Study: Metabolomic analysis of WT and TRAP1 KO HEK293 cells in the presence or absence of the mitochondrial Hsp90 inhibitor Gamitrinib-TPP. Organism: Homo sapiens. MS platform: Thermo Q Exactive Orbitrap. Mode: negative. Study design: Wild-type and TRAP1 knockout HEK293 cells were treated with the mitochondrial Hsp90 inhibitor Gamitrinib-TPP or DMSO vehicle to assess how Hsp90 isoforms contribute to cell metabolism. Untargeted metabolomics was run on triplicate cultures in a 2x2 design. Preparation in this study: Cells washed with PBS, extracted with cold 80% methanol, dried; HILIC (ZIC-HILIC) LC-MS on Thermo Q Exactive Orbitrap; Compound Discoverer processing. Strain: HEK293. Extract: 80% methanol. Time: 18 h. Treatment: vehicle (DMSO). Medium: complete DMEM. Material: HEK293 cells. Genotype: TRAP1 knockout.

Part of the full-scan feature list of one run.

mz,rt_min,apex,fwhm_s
187.134,3.18,2.5e4,21
194.989,3.20,3.2e5,17
197.963,3.20,3.1e5,14
226.979,3.20,1.7e5,12
248.960,3.20,1.7e5,11
174.986,3.20,1.4e5,18
232.925,3.20,1.1e5,5
233.041,3.20,7.4e4,34
182.046,3.20,6.8e4,17
152.978,3.20,5.4e4,13
219.010,3.20,3.8e4,17
212.062,3.20,3.4e4,7
124.015,3.22,3.5e4,67
103.977,3.22,3.4e4,14
112.990,3.24,2.3e5,17
112.954,3.24,7.2e4,17
84.991,3.24,2.7e4,307
113.018,3.26,5.2e4,18
155.010,3.26,2.7e4,16
119.039,3.26,2.5e4,19
135.045,3.29,8.6e4,40
101.981,3.29,5.5e4,68
112.993,3.29,3.0e4,16
344.958,3.29,2.7e4,52
131.060,3.31,7.1e4,36
163.040,3.31,6.1e4,36
165.979,3.31,3.4e4,15
165.056,3.31,2.8e4,40
280.957,3.31,2.7e4,289
156.912,3.31,2.3e4,29
196.984,3.33,2.4e4,265
356.104,3.35,2.6e5,29
296.082,3.37,8.2e4,29
129.060,3.37,6.0e4,34
149.061,3.37,5.2e4,25
228.018,3.37,2.3e4,69
211.059,3.40,2.1e5,38
129.051,3.42,7.4e4,37
129.062,3.42,3.2e4,30
169.048,3.44,6.8e4,36
332.059,3.44,6.2e4,32
293.062,3.44,3.6e4,33
155.010,3.44,2.5e4,7
188.939,3.51,3.2e4,118
214.033,3.53,2.6e4,36
155.108,3.53,2.5e4,191
91.030,3.55,8.6e4,19
121.041,3.55,2.6e4,15
150.055,3.55,2.4e4,26
130.041,3.55,2.3e4,24
129.052,3.57,5.7e4,31
159.042,3.57,2.9e4,211
127.999,3.57,2.4e4,15
187.014,3.60,5.5e4,42
151.040,3.60,5.4e4,264
119.947,3.75,1.4e5,218
317.099,3.75,6.9e4,23
293.055,3.75,3.6e4,24
91.030,3.80,6.8e4,7
149.061,3.89,4.4e4,33
165.078,3.91,1.8e5,25
150.031,3.91,7.3e4,19
155.010,3.91,2.8e4,21
125.036,3.93,2.4e5,28
106.041,3.93,2.0e5,310
134.036,3.93,1.8e5,231
136.015,3.93,1.5e5,120
116.026,3.93,1.4e5,286
120.020,3.93,1.3e5,120
124.052,3.93,9.0e4,109
91.030,3.93,8.8e4,8
135.043,3.93,5.9e4,88
108.020,3.93,4.9e4,48
148.015,3.93,4.8e4,81
96.020,3.93,4.6e4,45
147.031,3.93,4.6e4,13
164.047,3.93,3.6e4,93
130.041,3.93,3.4e4,9
79.030,3.93,2.7e4,197
128.026,3.93,2.6e4,60
107.025,3.95,4.0e4,104
104.026,3.95,2.7e4,119
166.026,3.95,2.4e4,334
127.999,4.00,2.5e4,7
150.056,4.11,2.6e4,35
91.030,4.13,9.1e4,9
133.052,4.13,6.1e4,141
161.047,4.13,4.1e4,11
160.027,4.13,2.8e4,52
89.996,4.13,2.6e4,126
130.041,4.15,2.4e4,29
128.040,4.15,2.3e4,49
202.109,4.18,5.0e4,42
169.051,4.18,2.4e4,110
173.118,4.18,2.3e4,119
135.045,4.20,1.3e5,28
236.093,4.20,2.7e4,33
155.010,4.20,2.7e4,15
141.011,4.22,5.1e4,44
142.975,4.31,4.1e4,290
